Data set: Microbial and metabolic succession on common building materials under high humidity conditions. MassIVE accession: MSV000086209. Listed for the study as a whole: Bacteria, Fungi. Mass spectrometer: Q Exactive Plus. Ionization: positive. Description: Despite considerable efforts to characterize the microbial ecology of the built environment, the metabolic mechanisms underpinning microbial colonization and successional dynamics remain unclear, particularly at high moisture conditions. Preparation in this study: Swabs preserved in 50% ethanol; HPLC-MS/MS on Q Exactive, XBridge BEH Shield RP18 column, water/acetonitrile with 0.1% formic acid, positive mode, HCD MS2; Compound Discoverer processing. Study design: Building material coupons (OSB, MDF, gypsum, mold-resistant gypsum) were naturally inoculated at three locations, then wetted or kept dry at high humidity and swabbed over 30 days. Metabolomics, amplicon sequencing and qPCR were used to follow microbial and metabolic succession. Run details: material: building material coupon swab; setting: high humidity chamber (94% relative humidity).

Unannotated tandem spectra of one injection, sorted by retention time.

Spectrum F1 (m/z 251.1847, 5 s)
over 50%: 149.0231
15 to 50%: 59.0499 194.9398
up to 15%: 88.0762 98.9844 101.0598 120.0569 130.9666 139.0388 150.0264 152.0464 176.9825 177.0547 197.9388 212.9513 228.9241

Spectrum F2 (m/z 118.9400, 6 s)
over 50%: 91.0546
15 to 50%: 72.9377 78.9975 90.9480
up to 15%: 56.9429 57.0707 72.0812 92.0579 97.0078 100.1123 102.0133 102.8498 113.0537 118.9424

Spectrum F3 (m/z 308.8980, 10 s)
over 50%: 308.9000
15 to 50%: 290.8897
up to 15%: 59.0498 72.9208 84.9102 90.0258 258.1815 266.1652

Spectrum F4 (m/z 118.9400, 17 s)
over 50%: 91.0545
15 to 50%: 72.9376 78.9974 90.9479
up to 15%: 54.9525 56.9428 97.0081 102.0132 113.9380 118.9427

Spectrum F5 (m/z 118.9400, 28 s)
over 50%: 91.0545
15 to 50%: 56.9429 72.9376 90.9480
up to 15%: 78.9975 97.0078 101.0605 102.0133 118.9431

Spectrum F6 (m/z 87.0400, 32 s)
over 50%: 70.0657
15 to 50%: 56.9655 59.0497 60.0814

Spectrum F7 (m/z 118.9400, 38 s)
over 50%: 91.0545
15 to 50%: 72.9376 90.9481
up to 15%: 56.9428 57.0705 59.9307 61.0291 78.9975 87.0569 97.0077 102.0131 118.9426

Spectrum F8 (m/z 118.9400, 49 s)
over 50%: 91.0544
15 to 50%: 72.9377 90.9479
up to 15%: 56.9428 57.0707 59.0496 73.0656 78.9975 97.0080 100.1123 102.0132 111.0823 116.0983 118.9427

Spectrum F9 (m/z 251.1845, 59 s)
over 50%: 149.0230
15 to 50%: 59.0498 232.9237
up to 15%: 98.9846 101.0598 120.0571 150.0270 152.0481 163.0745 194.9415 204.9288 212.9502

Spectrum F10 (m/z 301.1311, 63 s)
over 50%: 84.9601 214.9167 218.9099 232.9274 236.9201
15 to 50%: 190.9167 233.1065 237.9088
up to 15%: 63.9858 74.0746 84.8702 145.0173 186.9221 188.9558 206.8845 208.9264 214.9722 215.0951 216.9004 216.9505 219.8974 232.9823 236.8778 242.8800 250.9347 251.1144 254.9309 260.9594

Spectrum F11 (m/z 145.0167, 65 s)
over 50%: 84.9600 88.9528 110.0087 111.0094 112.0061 128.0189 129.0200 130.0163
15 to 50%: 68.9826 82.0141 83.0148 84.0116 86.9930 87.9937 100.0245 101.0252
up to 15%: 56.9654 69.9832 70.9803 72.9376 87.9560 88.9321 88.9906 90.9478 92.9497 96.9610 100.9389 100.9907 102.0221 105.0031 106.0039 106.9631 107.0007 114.9715 118.0344 128.9507

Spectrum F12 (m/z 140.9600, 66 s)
over 50%: 82.0142 100.0246
15 to 50%: 99.9356 113.9636
up to 15%: 55.9460 56.9429 56.9654 72.9377 84.9601 86.9561 86.9643 95.0858 96.9721 98.9619 107.8898 112.9668 116.9718 117.9458 118.0356

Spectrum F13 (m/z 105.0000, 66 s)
over 50%: 86.9930 105.0034
15 to 50%: 68.9827
up to 15%: 56.9655 69.9834 75.0102 76.0180 84.0153 84.9601 87.9936 91.0231 95.0494

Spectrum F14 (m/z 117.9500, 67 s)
over 50%: 82.0142 100.0245
up to 15%: 55.9460 56.9655 58.9615 58.9985 72.9376 74.0607 83.0147 90.9479 95.0311 99.9353 100.9911 101.0252

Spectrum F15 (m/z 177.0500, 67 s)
over 50%: 149.0228
15 to 50%: 113.9636
up to 15%: 84.9600 96.9612 96.9719 112.9667 112.9910 114.9715 117.9455 128.9505 131.0013 131.9739 135.9452 140.9612 141.9581 150.0263 158.9722 159.9684

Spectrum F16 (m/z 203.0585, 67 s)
over 50%: 84.9601 175.0810
15 to 50%: 98.9757 103.0241 129.0395 145.0170 161.0117 163.0274
up to 15%: 56.9655 85.0139 99.9695 100.9911 102.9701 114.9560 115.9643 116.9857 117.9800 119.0014 125.9862 131.0555 133.0169 140.0016 143.0013 143.9588 143.9964 145.0347 147.0497 149.0654 157.0170 157.0491 161.9696 175.0452 176.0823 179.0221 185.0290 193.0917

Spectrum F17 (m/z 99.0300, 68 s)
over 50%: 56.9655
15 to 50%: 79.0183 88.0235
up to 15%: 59.0498 61.0080 70.0131 76.0180 82.0141 85.0231

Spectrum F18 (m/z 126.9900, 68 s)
over 50%: 82.0141 86.9929 100.0243 105.0032 110.0086
15 to 50%: 68.9826 84.9599
up to 15%: 56.9654 72.9375 81.0702 84.0151 85.9633 86.9559 90.9477 91.0230 96.0332 99.0033 100.9911 105.0384 109.1012 114.0435 118.0347 119.0016 123.0134

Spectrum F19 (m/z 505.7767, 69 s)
over 50%: 214.9170 232.9275
15 to 50%: 250.9382
up to 15%: 55.9026 71.9328 84.9602 148.8178 158.9267 180.8569 186.9220 216.9515 218.9105 228.9339 237.8822 246.9428 291.6924 316.9863 344.8744 362.8846 380.8961 419.4706 460.0144 460.8770 492.4439

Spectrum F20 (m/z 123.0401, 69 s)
over 50%: 86.9930 105.0034
15 to 50%: 68.9827 79.0183
up to 15%: 56.9655 69.9834 70.0131 82.0141 84.9601 86.9563 86.9644 87.9937 88.0234 100.0245 106.0041

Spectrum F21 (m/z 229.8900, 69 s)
over 50%: 84.9601 203.1115
15 to 50%: 143.0009 171.0324 188.9549 189.0427 189.0775 207.0321 210.9507
up to 15%: 51.8945 56.9654 69.8847 73.9179 98.9753 105.0333 146.9955 161.0111 170.9452 170.9951 174.9011 206.9654

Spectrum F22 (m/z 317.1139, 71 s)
over 50%: 214.9173 232.9276
15 to 50%: 84.9601 186.9225 247.1214 248.9000 250.9383
up to 15%: 113.9400 126.0124 129.0602 146.1762 152.1690 174.9788 185.8937 204.9328 216.9504 224.1478 230.8888 230.9477 248.9594 252.8927 265.1323

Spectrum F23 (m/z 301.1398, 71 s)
over 50%: 84.9600 214.9172 232.9273 301.1396
15 to 50%: 218.9092 233.1073 236.9198
up to 15%: 63.9241 158.9274 163.0273 186.9222 198.8896 204.9338 215.0925 216.9010 232.9817 234.9623 250.9372 254.9295 278.9667

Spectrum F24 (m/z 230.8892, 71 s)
over 50%: 84.9602 203.1121
15 to 50%: 145.0173 159.0867 163.0277 177.0973 188.9556 189.0435 191.0596
up to 15%: 56.9654 60.0563 71.0444 72.9460 75.0993 101.0607 148.8185 169.0278 175.0451 185.0493 191.0227 209.0713 213.0969

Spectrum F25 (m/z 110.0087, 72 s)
over 50%: 56.9655
15 to 50%: 79.0183 88.0235
up to 15%: 59.0498 69.0703 70.0131 76.0177 85.0230 87.0043 97.0098 98.0076

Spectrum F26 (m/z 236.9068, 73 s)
over 50%: 191.0587 218.9477 219.0536
15 to 50%: 84.9601 147.0326 173.0482 200.9370 209.0691 217.9516
up to 15%: 90.9770 102.9705 159.0653 165.0437 189.9573 190.9532 191.0222 197.0121 199.9415 200.0229 218.0339

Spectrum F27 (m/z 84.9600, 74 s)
over 50%: 56.9655
15 to 50%: 84.9601

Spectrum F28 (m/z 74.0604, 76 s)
over 50%: 74.0606
15 to 50%: 56.9655

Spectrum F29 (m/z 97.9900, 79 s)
over 50%: 56.9655
up to 15%: 70.0130 72.9377 76.0181 79.0184 81.0704 85.0232 87.0043

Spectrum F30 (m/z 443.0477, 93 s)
over 50%: 276.9996
15 to 50%: 174.9688 186.9688 198.9686 234.9901 272.0651
up to 15%: 72.0315 83.9073 216.9795 264.2363 277.0279 278.0034 347.8946

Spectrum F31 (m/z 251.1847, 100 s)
over 50%: 149.0229
15 to 50%: 59.0497 120.0568 132.9582 174.9684 186.9680
up to 15%: 53.0239 57.0341 73.0651 81.0701 85.0287 98.9844 100.1122 101.0597 114.9479 116.9638 118.9423 127.0394 144.9580 145.9554 156.9585 158.9734 160.9531 160.9898 163.0749 168.9579 177.0536 178.9998 184.9532 185.7836 204.9792 232.9257

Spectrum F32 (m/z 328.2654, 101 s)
over 50%: 75.0266 98.9844
up to 15%: 69.0339 85.0289 89.0599 93.0369 117.0732 125.0127 145.1557 241.0813 254.8903 286.2192 304.2299

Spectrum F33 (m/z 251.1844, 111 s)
over 50%: 149.0229
15 to 50%: 59.0498 116.9630 120.0568 174.9681
up to 15%: 57.0341 81.0704 90.0247 90.9479 95.0862 98.9844 100.1124 101.0598 116.9557 132.9586 133.9658 134.9740 135.1609 150.0266 150.9054 152.0464 158.9738 160.9534 160.9890 161.9609 162.1002 163.0752 167.1055 177.0543 179.0000 184.9526 186.9686 191.1787 205.0159

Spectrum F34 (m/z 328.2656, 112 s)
over 50%: 98.9843
15 to 50%: 75.0266 93.0370
up to 15%: 117.0730 183.9498 204.0741 236.8801 246.8641 255.1259 304.2299

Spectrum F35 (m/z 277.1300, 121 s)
over 50%: 157.0491
15 to 50%: 115.0390 129.0179
up to 15%: 105.0182 111.0078 114.0913 133.0493 139.0022 158.0524 277.1326

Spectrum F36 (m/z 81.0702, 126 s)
over 50%: 79.0548 81.0703

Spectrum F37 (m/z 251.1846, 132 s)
over 50%: 149.0229
15 to 50%: 59.0498 120.0568
up to 15%: 81.0703 88.0764 98.9844 101.0597 108.0371 116.9637 131.8364 194.9398

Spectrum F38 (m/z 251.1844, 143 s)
over 50%: 149.0230
15 to 50%: 59.0498 120.0569
up to 15%: 89.0528 98.9844 101.0598 128.0441 130.8896 162.1003 194.9401

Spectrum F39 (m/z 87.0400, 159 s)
over 50%: 70.0657
15 to 50%: 56.9655 59.0499
up to 15%: 60.0815

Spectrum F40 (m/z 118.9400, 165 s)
over 50%: 91.0544
15 to 50%: 72.9376 90.9479
up to 15%: 52.9995 56.9429 57.0703 59.0497 73.0652 77.0233 78.9975 97.0079 100.1121 102.0131 118.9426
